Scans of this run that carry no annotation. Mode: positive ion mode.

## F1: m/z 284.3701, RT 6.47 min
104.9821   564
112.0819   782
126.8955   800
164.0982   855
181.9825   618
207.2068   855
219.0800   800
219.1095   655
225.1870   709
239.8021   855
265.2481   618
266.2445   1000
268.2877   891

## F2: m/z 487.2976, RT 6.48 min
142.9387   848
192.1121   438
227.0546   438
258.7646   455
267.2882   447
282.0095   482
298.1658   447
311.2195   447
354.1866   581
365.1427   455
383.1452   1000
429.2518   491
442.1933   688
442.9744   482
467.2310   464
471.3633   563
485.2964   447
485.7826   464

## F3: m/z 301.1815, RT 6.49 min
111.9241   615
113.0999   711
144.1703   654
179.1029   731
193.1894   769
208.9381   846
241.2097   692
246.0835   635
257.1345   1000
263.1463   981
286.1707   538
295.2144   596

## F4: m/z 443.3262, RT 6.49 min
152.0702   97
165.1248   104
177.1136   115
195.1216   135
213.2287   97
257.2575   196
319.2969   115
359.2495   106
363.3062   1000
364.3102   179
365.3177   117
381.1609   166
396.2147   104
409.2217   97
425.3027   108
441.0498   95
441.2885   97
443.3277   113

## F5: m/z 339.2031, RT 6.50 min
130.9918   591
142.9401   712
147.9365   773
195.2111   560
210.0701   833
242.9592   560
245.0855   545
245.2258   515
261.1229   682
263.2012   636
272.8709   530
279.1793   606
288.3511   560
301.1472   1000
317.1740   621
324.3281   894
337.0925   788
337.1677   758

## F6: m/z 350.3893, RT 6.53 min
109.0998   427
121.0988   330
192.1809   437
221.1143   388
233.1826   388
258.1788   446
292.7539   330
302.9681   350
307.0833   262
308.8399   505
309.1058   398
309.3261   418
311.6898   311
321.3232   204
331.2264   311
333.1415   1000
338.1583   456
348.3231   476

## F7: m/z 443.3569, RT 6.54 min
125.0550   138
130.0647   141
178.1160   170
218.1033   186
255.2390   145
267.2196   151
311.1525   141
363.3021   154
368.1527   148
383.3083   160
387.1165   138
388.2019   148
409.3421   170
426.1646   135
435.2840   138
441.2592   1000
441.3552   154
441.7605   569

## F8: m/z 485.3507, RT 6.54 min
124.9616   216
187.1518   144
224.1133   141
239.0046   194
239.1461   172
329.2084   169
365.1613   138
383.1563   154
396.1786   151
401.2810   147
407.1265   160
407.3325   1000
408.3417   304
408.7383   151
411.0470   138
411.2205   163
424.1375   141
440.1554   138

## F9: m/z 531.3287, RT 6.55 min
142.9336   523
210.1248   422
227.1237   468
243.1173   440
256.9621   532
317.1419   404
350.0414   532
355.2472   495
371.1719   486
407.2754   716
455.3487   486
469.0953   413
476.0736   459
499.2453   615
528.3425   422
529.3146   1000
529.3283   615
529.6486   468

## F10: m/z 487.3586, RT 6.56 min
94.0728   350
133.0880   492
171.0692   224
177.1146   333
211.7695   229
235.1287   219
257.2557   219
289.1085   229
314.2636   317
320.2791   219
329.1689   279
406.9501   235
407.3344   1000
408.3434   437
409.3172   251
451.3402   273
485.2888   355
485.8410   235

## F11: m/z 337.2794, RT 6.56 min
135.1174   719
194.9831   982
195.0276   877
207.0953   754
221.2328   667
229.1585   860
233.9492   351
239.1463   596
275.1868   684
282.9158   596
286.9671   579
288.1483   1000
307.1428   929
313.1604   895
319.6845   702
335.1352   491
335.2299   895
335.7074   456

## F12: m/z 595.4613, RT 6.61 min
111.0405   398
177.1108   359
214.1233   375
244.1298   469
267.1643   430
271.1606   375
273.1304   477
343.2311   359
352.7009   562
470.2509   461
495.3915   539
509.2686   477
510.2814   477
517.3641   1000
518.3723   500
576.4178   406
589.3373   375
593.3458   734

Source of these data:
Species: Homo sapiens
Instrument: maXis
This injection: method: electrospray ionization (positive), C18 reverse phase, maXis Impact; material: skin swab; clinical group: healthy; extract: ethanol-water (1:1)
Study: 3D molecular analysis of skin surface -man -Woman. MS/MS Data
MassIVE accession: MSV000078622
